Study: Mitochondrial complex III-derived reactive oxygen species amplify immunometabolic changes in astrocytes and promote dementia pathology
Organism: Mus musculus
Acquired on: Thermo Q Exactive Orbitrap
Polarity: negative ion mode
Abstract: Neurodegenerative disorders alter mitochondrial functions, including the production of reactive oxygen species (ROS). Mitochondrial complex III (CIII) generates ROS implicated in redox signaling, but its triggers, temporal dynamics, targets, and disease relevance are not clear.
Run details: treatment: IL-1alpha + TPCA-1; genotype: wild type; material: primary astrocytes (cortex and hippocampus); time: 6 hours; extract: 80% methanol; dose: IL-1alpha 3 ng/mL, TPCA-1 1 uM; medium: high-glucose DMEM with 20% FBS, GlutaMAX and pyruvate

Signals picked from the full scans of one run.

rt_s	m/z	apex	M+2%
768	608.837	1.5e5	-
768	92.975	1.4e5	-
768	137.940	1.2e5	-
768	706.813	9.9e4	-
768	155.046	9.3e4	-
768	339.036	6.9e4	-
768	322.114	3.6e4	-
768	902.762	3.6e4	-
769	241.059	2.4e5	-
769	534.804	1.9e5	-
769	154.014	8.5e4	-
769	171.066	6.3e4	-
769	145.061	6.1e4	-
769	100.040	5.8e4	-
769	149.024	5.2e4	-
769	242.080	4.4e4	-
769	364.944	4.4e4	-
769	178.044	3.4e4	-
770	242.991	4.2e5	-
770	178.884	2.2e5	-
770	198.893	8.8e4	-
770	139.017	8.6e4	-
770	187.097	5.2e4	-
770	804.785	5.0e4	-
770	291.027	4.4e4	-
770	222.070	3.7e4	-
772	75.009	3.7e5	-
772	134.017	3.2e5	-
772	197.894	2.9e5	-
772	538.818	6.9e4	-
772	127.003	6.6e4	-
772	166.018	5.1e4	-
772	167.046	5.0e4	-
772	139.999	4.3e4	-
772	119.025	4.2e4	-
772	161.035	4.0e4	-
772	139.007	3.9e4	-
772	154.975	3.7e4	-
772	163.015	3.5e4	-
773	164.028	1.6e5	-
773	124.007	8.1e4	-
773	207.014	8.0e4	-
773	96.994	7.2e4	-
773	195.017	6.6e4	-
773	170.997	5.7e4	-
773	169.062	4.1e4	-
773	123.028	3.8e4	-
773	708.777	3.4e4	-
774	95.976	1.6e5	-
774	210.007	1.3e5	-
774	103.004	1.1e5	-
774	98.949	7.0e4	-
774	199.170	5.5e4	-
774	284.947	4.7e4	-
774	511.846	4.1e4	-
774	153.019	3.9e4	-
775	510.860	3.0e5	-
775	133.007	2.1e5	-
775	268.988	1.5e5	-
775	480.982	7.1e4	-
775	532.825	6.4e4	-
775	233.154	5.1e4	-
775	140.994	4.5e4	-
775	484.986	4.2e4	-
775	267.991	4.2e4	-
775	730.756	3.9e4	-
775	145.025	3.7e4	-
777	387.009	2.2e5	-
777	434.863	1.1e5	-
777	632.782	8.2e4	-
777	158.910	6.7e4	-
777	336.886	5.9e4	-
777	194.875	4.5e4	-
777	135.971	4.3e4	-
777	227.201	3.8e4	-
778	126.031	1.1e5	-
778	428.855	9.5e4	-
778	305.032	8.8e4	-
778	171.139	5.3e4	-
778	474.812	4.2e4	-
779	336.953	7.3e4	-
779	458.852	7.3e4	-
779	526.832	3.8e4	-
779	454.838	3.8e4	-
780	237.980	3.5e5	-
780	532.841	1.1e5	-
780	630.817	8.1e4	-
780	425.080	7.6e4	-
780	728.792	5.2e4	-
780	434.930	3.9e4	-
780	826.761	3.9e4	-
780	254.936	3.7e4	-
780	552.802	3.4e4	-
780	256.236	3.3e4	-
782	281.978	2.3e5	-
782	308.098	1.6e5	-
782	154.087	9.9e4	-
782	406.075	6.7e4	-
782	379.955	6.0e4	-
782	391.966	5.2e4	-
782	434.851	3.7e4	-
782	401.937	3.5e4	-
782	165.030	3.2e4	-
783	152.046	4.2e4	-
783	112.051	3.7e4	-
784	274.025	3.0e5	40
784	196.013	1.1e5	-
784	252.973	1.1e5	-
784	919.864	9.9e4	-
784	331.947	9.2e4	-
784	127.051	6.9e4	-
784	136.022	6.5e4	-
784	164.035	4.9e4	-
784	351.104	4.5e4	-
785	141.019	1.3e5	-
785	171.102	7.1e4	-
785	136.991	6.7e4	-
785	941.846	6.3e4	-
785	350.949	4.5e4	-
785	162.031	3.8e4	-
785	114.028	3.3e4	-
787	290.981	9.5e4	-
787	843.868	9.4e4	-
787	129.030	5.9e4	-
787	202.029	4.2e4	-
787	150.002	3.9e4	-
787	267.036	3.4e4	-
788	308.992	2.2e5	-
788	338.988	1.2e5	-
788	734.901	7.9e4	-
788	232.939	7.2e4	-
788	303.012	4.3e4	-
788	168.066	3.8e4	-
788	253.093	3.8e4	-
789	133.055	1.8e5	-
789	821.888	1.7e5	-
789	725.910	1.6e5	-
789	241.012	1.5e5	-
789	132.975	1.5e5	-
789	661.978	9.0e4	-
789	319.043	7.9e4	-
789	386.969	7.8e4	-
789	701.941	7.1e4	-
789	215.004	7.1e4	-
789	121.041	5.2e4	-
789	169.025	4.8e4	-
789	783.888	3.9e4	-
789	361.452	3.9e4	-
789	180.030	3.6e4	-
790	603.965	3.6e5	-
790	90.028	7.2e4	-
790	127.040	6.3e4	-
790	939.403	4.6e4	-
790	116.043	4.0e4	-
791	576.946	1.9e5	-
791	126.031	1.2e5	-
791	745.893	1.0e5	-
791	94.981	9.7e4	-
791	171.020	7.3e4	-
791	140.012	7.2e4	-
791	260.859	6.7e4	-
791	135.031	6.7e4	-
791	127.004	5.6e4	-
791	566.462	5.3e4	-
791	334.481	5.2e4	-
791	735.402	5.2e4	-
791	123.902	4.8e4	-
791	138.056	3.5e4	-
793	311.469	3.9e5	-
793	282.462	3.1e5	-
793	535.037	2.1e5	-
793	674.922	2.1e5	-
793	313.462	2.1e5	-
793	286.478	1.7e5	-
793	349.054	1.3e5	-
793	626.434	1.3e5	-
793	147.020	6.3e4	-
793	217.003	6.3e4	-
793	187.010	5.8e4	-
793	563.933	5.0e4	-
793	313.965	3.6e4	-
794	264.975	2.6e5	-
794	316.954	2.2e5	-
794	252.490	2.1e5	-
794	724.912	2.1e5	-
794	236.987	1.9e5	-
794	272.480	9.8e4	-
794	781.456	7.7e4	-
794	315.957	7.0e4	-
794	879.430	6.7e4	-
794	176.981	6.5e4	-
794	685.913	6.2e4	-
794	308.968	4.7e4	-
794	169.062	4.3e4	-
794	133.040	3.9e4	-
794	142.014	3.5e4	-
795	527.955	4.0e5	-
795	546.502	3.0e5	-
795	517.473	1.6e5	-
795	577.447	1.1e5	-
